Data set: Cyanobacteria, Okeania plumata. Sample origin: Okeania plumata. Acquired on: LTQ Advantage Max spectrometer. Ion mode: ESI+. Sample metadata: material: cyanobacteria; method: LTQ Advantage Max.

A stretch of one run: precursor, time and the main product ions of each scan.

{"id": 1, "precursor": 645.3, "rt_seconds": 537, "productMz": [426.8, 498.2, 511.9, 513.6, 538.2, 571.0, 583.2, 626.2, 627.2, 635.3], "intensity": [202, 300, 281, 520, 319, 395, 205, 305, 999, 449]}

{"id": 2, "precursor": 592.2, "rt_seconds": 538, "productMz": [294.1, 299.0, 338.9, 365.0, 410.2, 427.0, 477.0, 573.1, 574.1, 575.2], "intensity": [284, 114, 118, 147, 260, 999, 110, 265, 535, 150]}

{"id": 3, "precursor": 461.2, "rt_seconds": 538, "productMz": [247.1, 330.0, 346.1, 364.1, 415.9, 417.3, 442.9, 444.3, 451.7, 452.7], "intensity": [293, 515, 968, 230, 249, 276, 999, 465, 479, 432]}

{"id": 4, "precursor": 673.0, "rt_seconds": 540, "productMz": [469.0, 526.0, 541.3, 556.9, 558.1, 609.2, 628.3, 654.1, 655.1, 663.6], "intensity": [999, 217, 283, 325, 352, 200, 257, 644, 659, 214]}

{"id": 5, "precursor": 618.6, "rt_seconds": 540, "productMz": [468.9, 487.2, 529.2, 573.9, 582.0, 586.1, 588.6, 600.1, 601.1, 609.4], "intensity": [279, 714, 213, 348, 437, 702, 275, 999, 630, 420]}

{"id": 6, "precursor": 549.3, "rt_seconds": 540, "productMz": [384.0, 462.1, 478.2, 511.6, 512.3, 519.1, 531.1, 532.2, 539.5, 540.1], "intensity": [88, 163, 245, 999, 189, 90, 367, 114, 81, 214]}

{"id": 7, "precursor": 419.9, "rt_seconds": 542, "productMz": [263.1, 286.8, 325.4, 363.0, 383.2, 390.1, 401.2, 402.1, 404.1, 410.8], "intensity": [318, 261, 474, 385, 273, 237, 552, 634, 251, 999]}

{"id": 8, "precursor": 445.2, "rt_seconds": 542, "productMz": [233.1, 243.1, 245.1, 261.0, 295.9, 313.9, 401.2, 422.5, 427.1, 435.9], "intensity": [116, 230, 312, 414, 374, 636, 227, 112, 999, 302]}

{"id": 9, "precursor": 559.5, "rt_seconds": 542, "productMz": [397.4, 426.7, 427.9, 470.1, 514.3, 523.3, 527.6, 541.1, 542.1, 550.0], "intensity": [243, 210, 649, 269, 201, 230, 201, 999, 661, 236]}

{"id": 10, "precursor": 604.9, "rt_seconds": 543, "productMz": [473.1, 489.2, 560.1, 574.1, 586.1, 587.2, 588.0, 589.1, 594.9, 596.0], "intensity": [377, 194, 234, 264, 999, 494, 255, 194, 269, 493]}

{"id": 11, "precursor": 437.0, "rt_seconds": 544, "productMz": [322.9, 324.2, 392.0, 404.8, 418.5, 419.2, 420.0, 427.0, 427.6, 428.4], "intensity": [260, 234, 225, 238, 894, 999, 237, 365, 518, 346]}

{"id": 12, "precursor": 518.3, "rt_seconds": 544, "productMz": [356.1, 375.1, 387.1, 403.0, 451.2, 474.3, 500.1, 501.5, 508.7, 509.6], "intensity": [393, 266, 379, 516, 467, 368, 999, 334, 809, 398]}

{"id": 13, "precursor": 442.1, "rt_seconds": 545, "productMz": [326.1, 327.2, 344.3, 358.1, 362.3, 410.3, 423.5, 424.3, 425.7, 432.6], "intensity": [440, 229, 236, 574, 468, 224, 454, 975, 360, 999]}

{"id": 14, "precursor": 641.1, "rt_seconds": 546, "productMz": [429.2, 437.2, 479.2, 494.1, 526.0, 551.0, 609.3, 622.3, 623.2, 631.4], "intensity": [743, 160, 160, 999, 336, 197, 265, 493, 585, 449]}

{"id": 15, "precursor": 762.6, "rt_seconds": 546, "productMz": [596.1, 630.3, 672.7, 688.2, 725.1, 726.4, 743.4, 744.2, 745.3, 752.7], "intensity": [150, 216, 131, 136, 138, 151, 324, 999, 634, 187]}

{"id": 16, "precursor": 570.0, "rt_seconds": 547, "productMz": [245.1, 423.3, 454.2, 455.2, 470.1, 508.1, 526.2, 551.2, 552.1, 560.9], "intensity": [760, 425, 590, 444, 498, 361, 999, 880, 735, 543]}

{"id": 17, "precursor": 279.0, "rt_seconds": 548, "productMz": [119.9, 149.0, 165.8, 204.8, 231.0, 233.1, 251.1, 261.0, 263.4, 269.6], "intensity": [159, 147, 43, 858, 999, 54, 76, 143, 48, 64]}

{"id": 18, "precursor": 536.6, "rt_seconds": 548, "productMz": [371.1, 421.4, 446.7, 492.3, 501.2, 504.3, 518.1, 519.3, 527.1, 527.8], "intensity": [353, 190, 234, 180, 133, 124, 999, 519, 348, 226]}

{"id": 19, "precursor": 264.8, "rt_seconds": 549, "productMz": [119.9, 193.0, 205.9, 207.1, 212.5, 219.2, 235.0, 246.5, 247.2, 256.2], "intensity": [621, 150, 567, 310, 142, 153, 147, 178, 999, 200]}

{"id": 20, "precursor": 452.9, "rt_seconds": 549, "productMz": [338.0, 339.2, 340.0, 398.0, 398.7, 403.2, 420.4, 434.1, 435.2, 444.2], "intensity": [276, 562, 351, 498, 378, 225, 217, 236, 999, 236]}

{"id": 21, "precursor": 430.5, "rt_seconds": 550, "productMz": [299.0, 301.0, 315.1, 316.5, 317.1, 328.3, 341.2, 412.1, 413.2, 420.8], "intensity": [444, 194, 189, 173, 281, 179, 385, 999, 542, 539]}

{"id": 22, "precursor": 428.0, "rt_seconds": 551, "productMz": [327.0, 330.2, 382.6, 395.1, 405.0, 409.1, 410.1, 411.7, 418.4, 419.3], "intensity": [190, 281, 203, 225, 186, 999, 877, 424, 404, 426]}

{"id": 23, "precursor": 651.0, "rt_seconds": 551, "productMz": [421.2, 446.9, 485.1, 486.1, 488.3, 536.1, 607.7, 632.1, 633.1, 634.1], "intensity": [98, 999, 180, 87, 74, 133, 73, 222, 508, 97]}

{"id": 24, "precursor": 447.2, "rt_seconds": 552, "productMz": [304.7, 332.7, 344.6, 349.8, 350.5, 391.9, 392.6, 428.2, 429.2, 437.9], "intensity": [156, 760, 153, 999, 716, 240, 201, 176, 201, 167]}

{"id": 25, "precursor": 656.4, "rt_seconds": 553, "productMz": [507.3, 508.9, 525.1, 541.0, 542.2, 612.3, 638.1, 639.2, 640.3, 646.8], "intensity": [431, 291, 987, 447, 242, 275, 999, 381, 297, 386]}

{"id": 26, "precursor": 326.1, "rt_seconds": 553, "productMz": [223.9, 231.5, 232.3, 239.8, 240.8, 241.5, 268.9, 269.5, 290.0, 308.0], "intensity": [42, 70, 348, 40, 202, 127, 999, 32, 60, 48]}

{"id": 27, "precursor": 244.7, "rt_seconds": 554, "productMz": [86.1, 105.1, 175.1, 196.1, 197.1, 198.3, 212.4, 217.1, 227.1, 236.5], "intensity": [382, 999, 731, 566, 899, 540, 424, 474, 383, 363]}

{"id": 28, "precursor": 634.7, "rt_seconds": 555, "productMz": [488.1, 503.2, 519.3, 570.2, 581.0, 602.8, 616.0, 617.2, 625.1, 625.8], "intensity": [479, 445, 364, 325, 293, 285, 999, 919, 516, 399]}

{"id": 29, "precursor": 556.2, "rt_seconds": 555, "productMz": [344.3, 440.5, 441.2, 494.2, 511.7, 512.4, 524.3, 537.4, 538.3, 547.1], "intensity": [249, 298, 610, 474, 427, 617, 273, 455, 999, 775]}

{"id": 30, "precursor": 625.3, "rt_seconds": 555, "productMz": [510.2, 522.5, 563.2, 581.2, 593.3, 606.5, 607.2, 608.9, 615.9, 616.7], "intensity": [230, 294, 238, 583, 288, 370, 999, 438, 561, 462]}

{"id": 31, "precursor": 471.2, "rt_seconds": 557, "productMz": [211.0, 241.9, 243.0, 260.1, 339.8, 356.1, 357.2, 358.1, 453.1, 462.5], "intensity": [213, 201, 493, 197, 439, 413, 450, 628, 999, 361]}

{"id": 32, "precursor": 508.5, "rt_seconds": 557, "productMz": [342.9, 347.3, 436.1, 449.4, 476.0, 486.9, 490.1, 498.8, 500.0, 500.7], "intensity": [269, 302, 225, 205, 224, 403, 999, 569, 260, 223]}

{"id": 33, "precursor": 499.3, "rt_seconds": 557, "productMz": [334.0, 367.8, 382.2, 444.8, 463.2, 481.1, 483.7, 486.8, 489.7, 490.6], "intensity": [473, 119, 138, 132, 213, 999, 131, 135, 296, 212]}

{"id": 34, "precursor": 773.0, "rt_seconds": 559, "productMz": [625.1, 634.1, 680.4, 689.5, 698.5, 707.4, 746.3, 754.6, 755.4, 763.6], "intensity": [137, 247, 185, 577, 719, 999, 219, 803, 757, 135]}

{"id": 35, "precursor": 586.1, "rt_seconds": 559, "productMz": [438.1, 439.2, 455.1, 470.0, 471.0, 472.0, 542.3, 567.3, 568.1, 576.8], "intensity": [726, 666, 392, 767, 420, 483, 600, 724, 999, 376]}

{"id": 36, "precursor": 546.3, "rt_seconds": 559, "productMz": [295.9, 346.0, 397.0, 415.0, 429.1, 510.0, 528.1, 529.2, 536.8, 537.6], "intensity": [168, 327, 336, 310, 857, 354, 999, 236, 155, 155]}

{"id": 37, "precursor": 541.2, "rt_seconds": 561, "productMz": [424.0, 451.9, 523.1], "intensity": [140, 999, 127]}

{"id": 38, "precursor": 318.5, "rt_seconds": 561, "productMz": [158.6, 176.6, 224.0, 224.6, 233.0, 261.0, 282.1, 288.6, 300.2, 309.2], "intensity": [59, 46, 79, 130, 78, 999, 41, 164, 45, 48]}

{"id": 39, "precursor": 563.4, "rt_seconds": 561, "productMz": [361.2, 379.1, 446.2, 447.2, 474.1, 492.2, 493.2, 545.1, 546.4, 553.9], "intensity": [33, 102, 241, 57, 158, 999, 258, 112, 33, 35]}

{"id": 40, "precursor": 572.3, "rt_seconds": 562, "productMz": [440.2, 455.1, 457.1, 475.4, 492.2, 509.8, 510.4, 528.3, 553.3, 554.1], "intensity": [156, 123, 125, 126, 127, 177, 532, 999, 176, 755]}

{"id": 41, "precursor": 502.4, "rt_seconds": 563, "productMz": [371.0, 452.4, 458.0, 463.1, 470.1, 484.1, 485.3, 492.8, 493.6, 494.3], "intensity": [424, 185, 437, 143, 225, 999, 333, 716, 250, 238]}

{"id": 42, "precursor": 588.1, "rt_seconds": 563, "productMz": [425.3, 441.2, 456.0, 457.0, 470.1, 544.3, 569.3, 570.1, 577.9, 579.0], "intensity": [338, 412, 551, 278, 296, 565, 655, 999, 358, 377]}

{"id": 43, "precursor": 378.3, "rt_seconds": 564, "productMz": [153.9, 184.9, 212.9, 246.8, 264.2, 265.0, 276.6, 360.2, 361.2, 368.7], "intensity": [121, 151, 999, 495, 88, 251, 75, 315, 147, 71]}

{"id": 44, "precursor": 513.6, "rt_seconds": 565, "productMz": [398.0, 400.1, 425.6, 431.7, 456.5, 490.9, 495.0, 496.3, 504.1, 505.0], "intensity": [489, 236, 288, 227, 241, 245, 999, 529, 566, 273]}

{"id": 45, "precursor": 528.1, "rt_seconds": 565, "productMz": [284.1, 369.0, 397.0, 412.6, 413.3, 438.0, 509.3, 510.1, 516.5, 518.7], "intensity": [380, 224, 999, 204, 182, 119, 221, 537, 120, 366]}

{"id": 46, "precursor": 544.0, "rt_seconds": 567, "productMz": [399.2, 412.1, 413.1, 426.4, 427.1, 453.9, 455.1, 525.1, 526.1, 534.5], "intensity": [270, 205, 325, 204, 999, 324, 208, 300, 898, 317]}

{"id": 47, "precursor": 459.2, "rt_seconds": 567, "productMz": [213.0, 247.1, 328.2, 344.1, 413.2, 418.9, 423.1, 441.0, 449.8, 450.8], "intensity": [202, 341, 423, 298, 157, 178, 296, 999, 213, 268]}

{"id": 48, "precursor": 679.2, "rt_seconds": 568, "productMz": [474.8, 486.2, 495.8, 514.0, 516.3, 517.5, 547.2, 606.8, 660.3, 661.2], "intensity": [79, 95, 90, 999, 76, 57, 62, 79, 128, 245]}

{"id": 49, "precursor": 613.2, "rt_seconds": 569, "productMz": [399.1, 447.0, 451.2, 482.2, 497.9, 569.3, 581.0, 594.3, 595.2, 603.3], "intensity": [52, 105, 43, 50, 999, 51, 57, 149, 132, 48]}

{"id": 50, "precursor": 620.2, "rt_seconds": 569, "productMz": [486.1, 488.0, 560.2, 584.0, 588.1, 601.2, 602.2, 603.4, 610.3, 611.5], "intensity": [255, 297, 198, 219, 206, 858, 999, 194, 389, 258]}

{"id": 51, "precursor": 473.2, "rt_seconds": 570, "productMz": [243.0, 246.1, 261.0, 342.0, 360.1, 401.0, 437.3, 452.2, 455.1, 464.6], "intensity": [253, 180, 293, 449, 182, 180, 160, 159, 999, 186]}

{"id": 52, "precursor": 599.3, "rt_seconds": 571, "productMz": [433.1, 468.2, 482.2, 484.0, 567.3, 580.2, 581.1, 589.5, 590.3, 591.0], "intensity": [198, 210, 269, 407, 196, 280, 999, 340, 202, 204]}

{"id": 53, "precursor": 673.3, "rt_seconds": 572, "productMz": [469.1, 471.0, 526.2, 584.0, 641.4, 654.2, 655.1, 656.0, 663.7, 664.4], "intensity": [999, 113, 107, 370, 91, 116, 349, 73, 110, 103]}

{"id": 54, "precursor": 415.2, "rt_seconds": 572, "productMz": [244.7, 261.9, 262.8, 301.0, 302.4, 318.7, 343.0, 383.2, 397.1, 405.6], "intensity": [221, 88, 142, 999, 80, 76, 311, 95, 265, 141]}

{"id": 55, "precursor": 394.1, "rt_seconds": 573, "productMz": [166.0, 201.0, 228.9, 261.0, 263.1, 291.8, 358.3, 375.5, 376.2, 384.9], "intensity": [70, 338, 999, 102, 452, 175, 85, 117, 823, 161]}

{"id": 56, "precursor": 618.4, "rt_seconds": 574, "productMz": [453.1, 469.1, 471.2, 487.1, 573.6, 582.2, 586.3, 600.1, 601.3, 608.8], "intensity": [108, 221, 231, 210, 148, 132, 108, 999, 276, 214]}

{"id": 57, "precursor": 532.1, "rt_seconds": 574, "productMz": [346.0, 369.0, 382.9, 400.2, 401.1, 488.2, 495.9, 513.1, 514.1, 522.4], "intensity": [180, 236, 988, 226, 999, 182, 147, 424, 694, 185]}

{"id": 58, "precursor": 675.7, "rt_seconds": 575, "productMz": [471.1, 528.1, 544.2, 560.1, 631.2, 639.2, 643.4, 657.1, 658.3, 666.3], "intensity": [285, 416, 397, 217, 256, 229, 226, 999, 446, 445]}

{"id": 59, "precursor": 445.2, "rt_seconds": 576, "productMz": [243.0, 245.1, 261.1, 295.9, 313.4, 314.1, 373.2, 401.2, 427.0, 435.5], "intensity": [148, 461, 153, 544, 125, 263, 115, 371, 999, 171]}

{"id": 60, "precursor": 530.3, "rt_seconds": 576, "productMz": [366.8, 394.9, 398.4, 399.1, 412.9, 414.9, 494.2, 512.1, 514.1, 521.0], "intensity": [128, 710, 104, 365, 431, 110, 148, 999, 69, 119]}

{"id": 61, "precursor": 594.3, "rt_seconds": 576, "productMz": [215.0, 329.9, 358.0, 400.8, 429.1, 550.3, 575.2, 576.1, 577.0, 584.5], "intensity": [376, 940, 657, 751, 606, 309, 522, 999, 340, 274]}

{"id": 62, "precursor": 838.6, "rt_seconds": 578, "productMz": [673.4, 676.4, 705.0, 723.2, 775.4, 794.3, 806.4, 819.3, 820.4, 821.5], "intensity": [124, 167, 119, 138, 122, 118, 152, 280, 999, 161]}

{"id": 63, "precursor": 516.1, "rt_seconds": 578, "productMz": [384.0, 385.2, 400.3, 441.7, 483.1, 497.1, 498.1, 499.2, 506.4, 507.4], "intensity": [510, 336, 199, 226, 214, 999, 575, 251, 866, 284]}

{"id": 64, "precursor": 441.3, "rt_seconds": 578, "productMz": [229.1, 310.0, 325.9, 344.0, 403.1, 405.1, 423.0, 424.8, 431.8, 433.0], "intensity": [186, 217, 546, 201, 189, 182, 999, 200, 631, 213]}

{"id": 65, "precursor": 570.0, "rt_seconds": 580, "productMz": [231.0, 357.1, 453.6, 454.2, 455.1, 508.2, 525.7, 526.4, 551.1, 552.0], "intensity": [430, 847, 245, 794, 420, 669, 406, 999, 468, 756]}

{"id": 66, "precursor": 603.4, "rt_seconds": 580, "productMz": [399.2, 428.1, 454.0, 456.0, 471.3, 472.1, 541.3, 584.6, 585.3, 593.8], "intensity": [320, 351, 456, 504, 493, 887, 397, 783, 999, 353]}

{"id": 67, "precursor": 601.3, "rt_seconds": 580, "productMz": [412.8, 455.0, 469.1, 470.1, 512.1, 557.5, 582.1, 583.2, 584.2, 591.4], "intensity": [185, 263, 267, 611, 360, 254, 574, 999, 334, 245]}

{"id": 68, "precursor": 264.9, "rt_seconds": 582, "productMz": [120.0, 193.0, 194.1, 209.0, 232.0, 246.2, 247.2, 249.4, 250.7, 255.5], "intensity": [379, 240, 428, 258, 173, 183, 999, 280, 176, 247]}

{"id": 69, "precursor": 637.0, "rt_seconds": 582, "productMz": [289.7, 334.1, 335.3, 430.9, 431.9, 432.9, 605.2, 618.1, 618.8, 619.4], "intensity": [186, 203, 343, 282, 999, 158, 145, 257, 165, 160]}

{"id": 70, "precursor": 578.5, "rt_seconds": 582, "productMz": [350.0, 416.1, 447.0, 463.0, 497.4, 533.7, 560.1, 561.1, 563.2, 569.1], "intensity": [271, 352, 196, 916, 203, 239, 999, 465, 194, 489]}

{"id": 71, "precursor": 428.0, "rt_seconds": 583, "productMz": [326.0, 364.3, 382.5, 395.5, 405.7, 409.4, 410.2, 411.1, 418.6, 419.6], "intensity": [587, 273, 457, 317, 236, 999, 887, 351, 526, 517]}

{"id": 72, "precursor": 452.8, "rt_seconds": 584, "productMz": [290.4, 340.3, 397.1, 398.0, 398.6, 408.4, 434.2, 435.2, 443.1, 443.7], "intensity": [223, 215, 320, 290, 420, 229, 764, 999, 213, 458]}

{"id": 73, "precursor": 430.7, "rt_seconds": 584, "productMz": [299.1, 313.0, 316.4, 331.1, 340.5, 341.2, 412.1, 413.2, 421.2, 422.2], "intensity": [514, 130, 158, 134, 263, 484, 999, 810, 213, 203]}

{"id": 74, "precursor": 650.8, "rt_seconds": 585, "productMz": [486.2, 503.2, 568.0, 606.2, 618.2, 631.6, 632.2, 633.2, 641.0, 641.8], "intensity": [230, 236, 234, 243, 480, 291, 959, 999, 292, 263]}

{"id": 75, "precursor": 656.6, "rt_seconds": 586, "productMz": [472.2, 509.1, 525.1, 541.0, 611.1, 624.0, 625.0, 638.1, 639.3, 647.0], "intensity": [284, 325, 175, 213, 208, 268, 183, 999, 276, 254]}

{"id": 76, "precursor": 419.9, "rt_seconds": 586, "productMz": [325.1, 344.1, 358.7, 375.0, 383.2, 384.2, 401.1, 402.2, 405.4, 410.5], "intensity": [139, 123, 131, 122, 620, 130, 999, 353, 118, 871]}

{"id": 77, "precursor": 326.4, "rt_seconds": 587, "productMz": [231.7, 232.5, 240.5, 241.3, 268.8, 289.9, 308.1], "intensity": [132, 267, 199, 184, 999, 64, 39]}

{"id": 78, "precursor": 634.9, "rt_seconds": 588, "productMz": [288.6, 316.8, 333.3, 334.4, 402.5, 430.9, 448.0, 616.1, 617.0, 625.5], "intensity": [358, 193, 150, 477, 148, 999, 120, 225, 356, 151]}

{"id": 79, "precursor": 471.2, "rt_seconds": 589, "productMz": [211.0, 227.2, 340.1, 355.9, 358.1, 425.5, 435.2, 439.1, 453.1, 461.9], "intensity": [229, 162, 429, 345, 369, 230, 300, 342, 999, 424]}

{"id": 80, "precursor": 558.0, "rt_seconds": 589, "productMz": [426.0, 427.1, 441.1, 468.1, 513.3, 526.4, 539.1, 540.1, 548.2, 549.0], "intensity": [667, 391, 279, 279, 380, 229, 999, 985, 229, 772]}

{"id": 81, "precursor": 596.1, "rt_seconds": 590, "productMz": [318.0, 359.2, 360.1, 403.0, 430.3, 431.0, 465.2, 577.4, 578.3, 586.3], "intensity": [75, 72, 202, 176, 82, 999, 67, 317, 372, 166]}

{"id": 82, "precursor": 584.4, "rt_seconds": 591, "productMz": [210.9, 226.9, 324.0, 374.1, 409.1, 436.5, 437.2, 471.1, 566.2, 574.7], "intensity": [215, 116, 943, 74, 610, 91, 999, 272, 390, 84]}

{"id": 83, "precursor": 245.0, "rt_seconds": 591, "productMz": [85.9, 168.9, 181.2, 185.0, 196.6, 198.8, 213.1, 217.0, 226.8, 230.9], "intensity": [999, 159, 205, 203, 175, 285, 146, 426, 741, 430]}

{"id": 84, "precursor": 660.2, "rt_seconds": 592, "productMz": [498.4, 512.2, 526.0, 527.1, 528.1, 543.2, 569.8, 641.1, 642.1, 650.5], "intensity": [159, 166, 154, 141, 480, 160, 187, 999, 808, 344]}

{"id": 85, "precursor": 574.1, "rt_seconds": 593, "productMz": [425.1, 441.5, 442.1, 442.9, 454.2, 458.9, 555.1, 556.1, 557.1, 565.0], "intensity": [239, 253, 337, 699, 203, 209, 744, 999, 268, 377]}

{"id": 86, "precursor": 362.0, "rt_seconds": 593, "productMz": [246.6, 268.2, 297.6, 303.8, 321.6, 322.2, 326.1, 344.2, 352.6, 353.3], "intensity": [54, 90, 58, 67, 69, 55, 193, 999, 85, 255]}

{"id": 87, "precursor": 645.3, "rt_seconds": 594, "productMz": [413.1, 496.1, 513.0, 514.1, 525.9, 600.7, 626.3, 627.1, 628.3, 635.6], "intensity": [156, 195, 235, 539, 322, 160, 459, 999, 173, 154]}

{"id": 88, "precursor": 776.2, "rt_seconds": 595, "productMz": [614.3, 644.3, 660.1, 670.3, 730.7, 732.0, 739.2, 757.1, 758.2, 759.4], "intensity": [270, 268, 253, 410, 319, 246, 212, 999, 861, 378]}

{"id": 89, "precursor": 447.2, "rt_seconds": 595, "productMz": [285.2, 332.1, 332.9, 347.0, 349.3, 350.4, 390.9, 403.2, 429.2, 437.8], "intensity": [999, 193, 473, 166, 301, 987, 207, 215, 369, 293]}

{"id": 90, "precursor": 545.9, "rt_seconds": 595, "productMz": [413.2, 414.0, 414.7, 449.3, 501.4, 513.4, 514.2, 527.2, 528.2, 536.1], "intensity": [246, 436, 232, 242, 393, 248, 234, 999, 778, 581]}

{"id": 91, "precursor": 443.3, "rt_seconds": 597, "productMz": [213.1, 278.1, 312.1, 326.0, 406.6, 407.2, 411.3, 425.2, 433.8, 434.4], "intensity": [314, 247, 598, 363, 274, 571, 263, 999, 551, 433]}

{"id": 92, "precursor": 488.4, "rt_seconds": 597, "productMz": [329.1, 355.0, 357.1, 407.0, 430.2, 456.2, 458.2, 470.1, 471.3, 478.9], "intensity": [169, 279, 258, 204, 154, 188, 188, 999, 214, 560]}

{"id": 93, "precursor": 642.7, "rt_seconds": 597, "productMz": [481.3, 496.2, 525.2, 527.1, 598.3, 610.4, 623.7, 624.3, 625.3, 633.3], "intensity": [215, 174, 202, 323, 202, 172, 238, 999, 473, 412]}

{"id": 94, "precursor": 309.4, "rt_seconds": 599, "productMz": [249.0, 264.1, 273.1, 274.2, 277.2, 278.1, 281.1, 291.1, 292.3, 300.1], "intensity": [77, 47, 201, 48, 76, 57, 58, 999, 81, 182]}

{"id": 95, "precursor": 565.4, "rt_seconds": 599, "productMz": [452.0, 484.4, 520.3, 533.1, 543.5, 547.1, 548.1, 548.9, 555.9, 556.6], "intensity": [370, 292, 267, 258, 238, 999, 457, 347, 550, 542]}

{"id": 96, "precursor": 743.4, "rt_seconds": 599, "productMz": [596.3, 611.3, 612.1, 623.3, 683.3, 711.3, 724.3, 725.2, 726.2, 733.5], "intensity": [324, 388, 283, 384, 284, 328, 993, 999, 407, 310]}

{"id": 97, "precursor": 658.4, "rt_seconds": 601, "productMz": [466.2, 511.2, 526.5, 527.2, 543.0, 596.7, 614.2, 640.2, 641.4, 642.3], "intensity": [185, 233, 194, 300, 188, 191, 293, 999, 401, 212]}

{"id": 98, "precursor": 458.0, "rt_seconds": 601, "productMz": [255.1, 339.3, 399.8, 421.2, 422.1, 426.3, 439.6, 440.2, 448.4, 449.3], "intensity": [310, 191, 252, 445, 272, 229, 214, 999, 618, 294]}

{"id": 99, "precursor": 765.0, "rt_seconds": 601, "productMz": [599.1, 600.1, 651.4, 693.3, 720.3, 721.3, 746.2, 747.1, 748.1, 755.3], "intensity": [470, 227, 184, 164, 255, 179, 999, 797, 570, 207]}

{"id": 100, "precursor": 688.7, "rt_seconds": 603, "productMz": [539.0, 541.3, 557.3, 590.2, 656.0, 666.8, 670.2, 671.2, 673.2, 679.3], "intensity": [296, 265, 624, 225, 186, 216, 999, 625, 257, 203]}

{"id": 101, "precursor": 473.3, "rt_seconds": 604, "productMz": [226.8, 246.9, 263.2, 342.1, 358.1, 426.8, 437.2, 455.3, 456.4, 464.4], "intensity": [309, 166, 222, 606, 372, 198, 567, 999, 164, 179]}

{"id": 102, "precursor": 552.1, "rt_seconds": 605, "productMz": [389.2, 439.2, 467.0, 477.1, 508.3, 533.1, 534.2, 535.2, 542.3, 543.2], "intensity": [382, 263, 522, 299, 648, 660, 999, 250, 589, 373]}

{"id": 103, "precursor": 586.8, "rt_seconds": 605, "productMz": [455.2, 471.0, 524.3, 542.2, 554.1, 559.6, 568.1, 569.2, 574.9, 577.7], "intensity": [408, 376, 365, 820, 288, 267, 947, 999, 327, 389]}

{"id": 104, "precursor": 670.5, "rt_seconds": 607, "productMz": [457.2, 458.2, 522.2, 523.2, 555.2, 634.4, 652.0, 653.3, 660.5, 661.2], "intensity": [999, 495, 325, 229, 135, 103, 358, 137, 98, 119]}

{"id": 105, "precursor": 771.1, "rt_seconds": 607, "productMz": [585.1, 623.1, 640.1, 655.0, 735.3, 749.1, 752.1, 753.1, 753.9, 761.3], "intensity": [944, 237, 437, 999, 190, 174, 708, 939, 180, 235]}

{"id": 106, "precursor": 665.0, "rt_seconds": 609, "productMz": [472.2, 499.1, 500.0, 546.1, 620.2, 621.1, 632.2, 646.2, 647.2, 656.1], "intensity": [155, 182, 358, 207, 239, 204, 148, 530, 999, 265]}

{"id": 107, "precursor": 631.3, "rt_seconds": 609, "productMz": [385.0, 469.2, 482.1, 500.1, 514.1, 532.3, 594.9, 599.0, 613.2, 621.7], "intensity": [387, 320, 394, 882, 255, 462, 418, 224, 999, 290]}

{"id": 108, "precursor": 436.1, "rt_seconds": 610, "productMz": [210.2, 314.2, 354.0, 362.6, 403.1, 417.2, 418.3, 426.6, 427.2, 427.9], "intensity": [450, 743, 239, 373, 239, 672, 990, 339, 999, 478]}

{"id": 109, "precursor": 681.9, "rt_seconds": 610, "productMz": [566.8, 567.4, 600.2, 601.1, 638.2, 648.8, 663.3, 664.2, 665.3, 672.3], "intensity": [191, 164, 168, 173, 182, 162, 999, 440, 275, 157]}

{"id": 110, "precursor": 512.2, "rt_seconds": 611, "productMz": [381.2, 396.6, 397.3, 456.5, 468.3, 479.1, 479.9, 493.2, 494.2, 502.4], "intensity": [172, 267, 349, 219, 344, 214, 187, 710, 999, 389]}

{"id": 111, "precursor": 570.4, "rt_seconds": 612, "productMz": [344.0, 358.1, 439.1, 455.0, 508.3, 526.3, 534.1, 552.1, 553.6, 561.2], "intensity": [231, 625, 330, 737, 490, 999, 156, 859, 243, 426]}

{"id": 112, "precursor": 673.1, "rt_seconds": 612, "productMz": [525.4, 526.1, 541.2, 542.1, 628.1, 629.3, 641.1, 653.9, 655.1, 663.2], "intensity": [340, 205, 261, 266, 208, 135, 257, 493, 999, 194]}

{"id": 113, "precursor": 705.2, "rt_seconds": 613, "productMz": [294.1, 384.0, 412.1, 452.1, 523.1, 540.0, 673.2, 686.2, 687.1, 688.1], "intensity": [179, 235, 192, 391, 468, 999, 200, 456, 744, 205]}

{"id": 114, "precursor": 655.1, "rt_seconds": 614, "productMz": [339.1, 395.0, 471.1, 480.3, 507.5, 508.1, 540.1, 636.2, 637.1, 645.8], "intensity": [95, 240, 906, 54, 75, 999, 74, 114, 151, 58]}

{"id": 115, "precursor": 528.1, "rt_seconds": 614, "productMz": [411.0, 412.8, 414.0, 456.2, 484.2, 496.3, 509.1, 510.2, 512.2, 518.6], "intensity": [242, 861, 237, 311, 278, 303, 579, 999, 301, 777]}

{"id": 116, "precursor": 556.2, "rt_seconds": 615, "productMz": [229.1, 328.2, 425.1, 440.4, 441.1, 512.2, 524.3, 537.4, 538.3, 546.3], "intensity": [248, 253, 431, 308, 534, 233, 374, 456, 999, 339]}

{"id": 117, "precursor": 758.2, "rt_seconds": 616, "productMz": [573.1, 610.3, 611.3, 626.3, 638.0, 640.3, 726.1, 739.1, 740.2, 741.3], "intensity": [104, 137, 109, 218, 222, 107, 115, 543, 999, 109]}

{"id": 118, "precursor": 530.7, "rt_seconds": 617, "productMz": [371.1, 398.4, 399.2, 415.1, 465.9, 486.3, 511.6, 512.2, 513.2, 521.4], "intensity": [220, 321, 922, 243, 120, 196, 168, 999, 325, 301]}
